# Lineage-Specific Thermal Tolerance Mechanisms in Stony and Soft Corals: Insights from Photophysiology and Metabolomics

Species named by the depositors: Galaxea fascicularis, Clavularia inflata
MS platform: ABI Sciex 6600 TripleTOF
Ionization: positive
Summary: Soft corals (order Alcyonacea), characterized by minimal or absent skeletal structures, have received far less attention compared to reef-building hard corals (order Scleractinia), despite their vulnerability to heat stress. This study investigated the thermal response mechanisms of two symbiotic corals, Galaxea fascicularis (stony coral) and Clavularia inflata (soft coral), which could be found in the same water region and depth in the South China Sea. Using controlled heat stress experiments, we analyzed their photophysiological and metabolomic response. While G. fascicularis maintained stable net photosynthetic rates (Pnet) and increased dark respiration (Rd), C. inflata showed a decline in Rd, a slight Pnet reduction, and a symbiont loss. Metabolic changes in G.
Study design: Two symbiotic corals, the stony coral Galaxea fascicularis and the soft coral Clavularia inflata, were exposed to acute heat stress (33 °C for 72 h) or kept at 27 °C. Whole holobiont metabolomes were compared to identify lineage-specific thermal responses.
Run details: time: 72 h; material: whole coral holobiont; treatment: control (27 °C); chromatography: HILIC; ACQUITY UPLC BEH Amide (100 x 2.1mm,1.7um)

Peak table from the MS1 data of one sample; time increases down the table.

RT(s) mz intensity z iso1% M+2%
100 113.071 2.6e6 - - -
100 143.118 2.3e6 - - -
100 388.254 2.0e6 - - -
100 151.098 1.7e6 - - -
100 177.088 1.1e6 - - -
101 111.067 5.8e6 - - -
101 112.062 2.7e6 - - -
101 119.060 1.5e6 - - -
101 126.066 1.4e6 - - -
101 86.060 1.6e6 - - -
101 487.288 1.2e6 - - -
102 349.274 1.1e7 1 23 -
102 560.416 5.0e6 1 36 -
102 285.242 3.1e6 - - -
102 582.398 2.7e6 1 38 -
102 331.263 2.6e6 - - -
102 176.058 2.3e6 - - -
103 325.237 3.2e6 1 31 -
103 233.190 1.7e6 - - -
103 336.239 3.0e6 - - -
103 89.068 2.9e6 - - -
104 239.104 1.2e6 - - -
105 363.251 7.3e6 1 19 -
105 584.354 2.4e6 - - -
105 632.941 1.7e6 - - -
105 450.379 1.4e6 - - -
105 318.229 1.4e6 - - -
105 297.185 1.2e6 - - -
105 404.288 1.1e6 - - -
105 819.607 4.2e6 - - -
105 804.584 1.7e6 - - -
105 176.034 1.6e6 - - -
105 312.290 1.3e6 - - -
105 311.237 1.2e6 - - -
106 294.279 3.4e6 - - -
106 532.384 1.9e6 - - -
106 834.578 1.2e6 - - -
107 403.284 4.0e6 - - -
107 582.364 1.5e6 - - -
107 152.082 1.4e6 - - -
107 587.320 1.3e6 - - -
107 632.439 3.0e6 - - -
107 85.051 1.7e6 - - -
107 554.366 1.3e6 - - -
108 387.140 8.2e6 1 19 -
108 825.607 1.7e6 - - -
108 152.118 1.2e6 - - -
109 818.603 6.8e6 - - -
109 432.280 2.0e6 - - -
109 825.656 1.3e6 - - -
109 357.156 1.2e6 - - -
109 267.211 2.1e6 - - -
109 394.136 1.2e6 - - -
109 805.590 1.1e6 - - -
109 439.319 1.1e6 - - -
110 377.269 1.5e7 1 27 -
110 280.263 6.9e6 1 21 -
110 285.221 4.8e6 1 25 -
110 556.348 4.0e6 1 34 -
110 561.304 3.4e6 1 37 -
110 785.615 2.2e6 - - -
110 815.623 1.3e6 - - -
111 820.572 1.2e7 1 58 -
111 298.274 2.6e6 - - -
111 790.574 1.5e6 - - -
111 524.416 2.0e6 - - -
111 523.383 1.7e6 - - -
111 806.568 1.6e6 - - -
111 384.177 1.2e6 - - -
112 84.044 1.3e7 - - -
112 823.591 2.6e6 - - -
112 529.371 2.2e6 - - -
112 371.145 1.9e6 - - -
112 345.336 1.5e6 - - -
112 117.070 1.3e6 - - -
112 112.051 1.2e6 - - -
113 313.274 3.8e6 - - -
113 804.620 2.1e6 - - -
113 904.592 1.7e6 - - -
113 95.086 1.4e6 - - -
113 633.601 1.3e6 - - -
113 263.237 1.2e6 - - -
113 750.545 1.1e6 - - -
113 239.179 9.6e6 1 16 -
113 794.651 4.8e6 1 58 -
113 530.333 4.7e6 1 34 -
113 331.227 4.4e6 - - -
113 241.195 3.8e6 - - -
113 88.954 3.2e6 - - -
113 806.611 3.1e6 1 70 -
113 407.374 3.0e6 - - -
113 654.454 2.5e6 2 59 -
113 300.290 2.5e6 - - -
113 632.598 1.8e6 - - -
113 767.579 1.8e6 - - -
113 261.221 1.8e6 - - -
113 798.591 1.6e6 - - -
113 515.319 1.6e6 - - -
113 133.101 1.5e6 - - -
113 183.117 1.3e6 - - -
